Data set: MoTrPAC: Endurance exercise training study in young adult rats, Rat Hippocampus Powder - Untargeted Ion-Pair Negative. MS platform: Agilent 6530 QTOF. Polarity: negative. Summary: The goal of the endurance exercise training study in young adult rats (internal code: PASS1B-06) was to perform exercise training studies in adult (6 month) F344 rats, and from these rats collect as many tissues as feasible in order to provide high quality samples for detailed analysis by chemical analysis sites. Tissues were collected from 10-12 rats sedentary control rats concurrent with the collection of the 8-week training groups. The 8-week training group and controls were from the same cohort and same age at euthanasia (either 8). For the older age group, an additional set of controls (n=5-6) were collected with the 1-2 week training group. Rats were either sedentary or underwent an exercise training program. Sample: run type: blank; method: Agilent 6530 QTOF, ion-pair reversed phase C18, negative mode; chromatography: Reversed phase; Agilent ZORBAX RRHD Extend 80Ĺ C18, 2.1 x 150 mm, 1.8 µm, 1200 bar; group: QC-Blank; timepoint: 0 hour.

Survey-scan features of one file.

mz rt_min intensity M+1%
666.298 15.06 2.4e3 36
1188.979 15.06 2.2e3 39
953.041 15.06 2.1e3 -
594.133 15.07 4.2e3 22
1019.019 15.07 2.4e3 33
337.205 15.07 2.0e3 -
1104.000 15.07 1.9e3 60
424.178 15.09 5.3e3 27
554.301 15.09 2.1e3 -
573.422 15.16 2.3e3 -
544.328 15.26 9.2e3 39
481.333 15.26 3.2e3 39
607.338 15.26 2.5e3 44
583.336 15.27 2.0e3 -
528.475 15.29 1.9e3 41
724.302 15.30 2.4e3 36
557.321 15.32 1.3e5 29
554.347 15.32 7.7e4 29
146.966 15.32 3.2e4 -
812.254 15.32 2.2e4 26
642.299 15.32 2.1e4 26
897.231 15.32 1.6e4 30
727.276 15.32 1.3e4 32
1052.653 15.32 1.2e4 51
1067.185 15.32 1.0e4 32
639.324 15.32 8.8e3 32
1152.163 15.32 8.4e3 33
1137.630 15.32 8.1e3 52
480.309 15.32 3.5e3 -
721.327 15.32 2.7e3 -
718.354 15.32 2.3e3 48
982.208 15.34 1.2e4 28
636.349 15.34 7.6e3 38
143.992 15.34 1.9e3 -
583.337 15.44 2.2e4 33
580.362 15.44 1.1e4 35
838.269 15.44 4.7e3 34
668.315 15.44 4.1e3 39
1008.223 15.44 2.7e3 36
923.245 15.45 4.2e3 34
753.291 15.45 2.6e3 41
1093.201 15.45 2.4e3 -
253.218 15.50 1.8e3 -
737.487 15.55 3.7e3 60
473.283 15.57 5.0e4 28
558.262 15.57 4.0e3 26
643.237 15.57 2.3e3 -
279.233 15.65 3.7e3 20
361.236 15.69 2.2e3 -
953.041 15.70 2.8e3 -
911.764 15.74 1.0e4 -
486.876 15.75 3.5e3 -
316.922 15.75 2.5e3 -
1081.719 15.77 1.1e4 -
543.341 15.77 1.8e3 -
868.064 15.79 2.8e3 -
656.832 15.84 7.8e3 -
1124.209 15.84 2.1e3 -
741.809 15.87 1.0e4 -
732.616 15.94 1.8e3 -
562.360 15.97 1.9e3 -
1038.019 15.99 3.0e3 -
996.742 16.00 1.2e4 -
585.352 16.02 7.5e3 36
582.378 16.02 4.0e3 41
840.285 16.02 2.0e3 35
670.329 16.02 1.9e3 -
1010.239 16.02 1.8e3 29
925.261 16.04 2.1e3 -
340.211 16.05 9.1e3 19
337.236 16.05 8.8e3 22
501.242 16.05 1.9e3 -
425.189 16.05 1.8e3 -
255.234 16.07 2.6e4 17
533.456 16.07 5.9e3 36
511.473 16.07 4.7e3 54
422.215 16.07 3.4e3 34
419.239 16.09 4.1e3 26
826.787 16.10 1.0e4 -
528.474 16.12 1.8e3 -
1122.996 16.14 2.8e3 -
366.227 16.19 2.7e3 -
281.249 16.20 6.7e3 20
571.854 16.20 6.2e3 -
363.252 16.20 3.1e3 27
1166.696 16.22 1.1e4 -
231.944 16.30 2.2e3 -
401.899 16.35 4.1e3 -
470.262 16.45 6.3e3 34
978.595 16.55 2.6e4 60
915.600 16.55 1.5e4 58
875.550 16.69 6.4e3 -
417.322 16.70 2.2e3 -
960.529 16.75 4.0e3 -
822.506 16.75 2.1e3 -
1045.504 16.79 3.1e3 -
793.536 16.80 1.1e4 -
822.568 16.80 4.7e3 -
544.281 16.80 2.5e3 50
729.594 16.80 2.3e3 -
767.525 16.82 3.9e3 -
820.596 16.84 1.9e3 -
878.514 16.87 2.9e3 -
821.567 16.88 9.4e3 -
821.502 16.92 3.6e3 -
774.586 16.93 1.8e3 -
327.196 17.00 3.1e3 -
450.245 17.02 6.4e3 30
447.271 17.02 4.8e3 -
949.559 17.02 2.3e3 -
535.221 17.02 1.9e3 -
283.265 17.03 4.7e4 21
365.268 17.03 1.5e4 26
951.896 17.03 1.4e4 69
368.242 17.03 1.4e4 22
589.517 17.03 7.3e3 44
567.537 17.03 4.8e3 46
845.563 17.03 4.2e3 -
453.219 17.03 2.9e3 28
863.578 17.05 1.8e4 -
794.543 17.05 5.2e3 -
532.248 17.05 3.0e3 21
847.572 17.05 2.9e3 -
671.524 17.05 2.0e3 -
1011.857 17.07 2.1e3 78
613.558 17.07 1.9e3 -
819.590 17.08 4.2e3 -
945.580 17.10 2.2e3 -
860.600 17.13 1.5e4 61
124.984 17.13 1.2e4 -
794.580 17.15 3.1e3 -
957.637 17.15 1.9e3 -
958.621 17.18 2.2e3 -
862.609 17.20 3.0e3 -
737.528 17.22 5.5e3 -
701.594 17.22 2.9e3 -
734.555 17.25 4.5e3 -
845.565 17.27 4.4e3 -
409.312 17.27 3.2e3 36
954.655 17.27 2.0e3 -
1029.501 17.27 2.0e3 -
736.525 17.30 1.1e4 -
945.574 17.30 3.4e3 -
209.949 17.30 2.7e3 -
472.004 17.30 2.4e3 -
804.639 17.32 9.2e3 -
793.580 17.32 8.3e3 -
956.636 17.32 2.9e3 -
945.524 17.32 2.7e3 -
957.627 17.32 2.2e3 -
881.635 17.33 4.1e3 -
885.582 17.35 9.0e3 -
667.625 17.37 5.3e4 -
727.593 17.37 2.2e4 -
859.546 17.37 1.7e4 -
856.571 17.37 1.4e4 -
703.597 17.37 3.1e3 -
970.541 17.37 2.1e3 -
954.650 17.37 2.1e3 -
787.609 17.38 4.0e4 -
59.015 17.38 6.4e3 -
704.573 17.38 5.5e3 -
873.578 17.38 2.5e3 -
725.619 17.38 2.1e3 -
816.574 17.38 1.8e3 -
940.605 17.38 1.8e3 -
727.645 17.40 3.7e4 64
882.615 17.40 1.8e4 68
792.584 17.40 1.8e4 -
818.592 17.40 6.6e3 -
824.610 17.40 3.9e3 -
61.989 17.42 7.2e4 -
733.551 17.42 9.4e3 -
886.586 17.42 5.7e3 -
867.585 17.42 5.1e3 -
942.590 17.42 4.6e3 -
802.616 17.42 2.8e3 -
843.554 17.43 8.9e3 61
651.594 17.43 7.8e3 55
469.029 17.43 2.1e3 -
868.570 17.45 1.5e4 -
806.622 17.45 1.5e4 54
759.566 17.45 1.3e4 -
860.549 17.45 9.7e3 -
887.579 17.45 8.8e3 54
880.635 17.45 6.4e3 72
872.578 17.45 4.7e3 -
788.612 17.47 2.4e4 -
841.577 17.47 4.7e3 -
782.550 17.47 2.8e3 -
808.599 17.48 9.1e4 61
730.621 17.48 8.3e4 55
791.583 17.48 2.5e4 -
822.609 17.48 1.2e4 -
870.573 17.48 6.5e3 -
761.580 17.48 6.2e3 -
670.629 17.48 3.8e3 -
1017.475 17.48 2.3e3 -
707.553 17.48 2.1e3 -
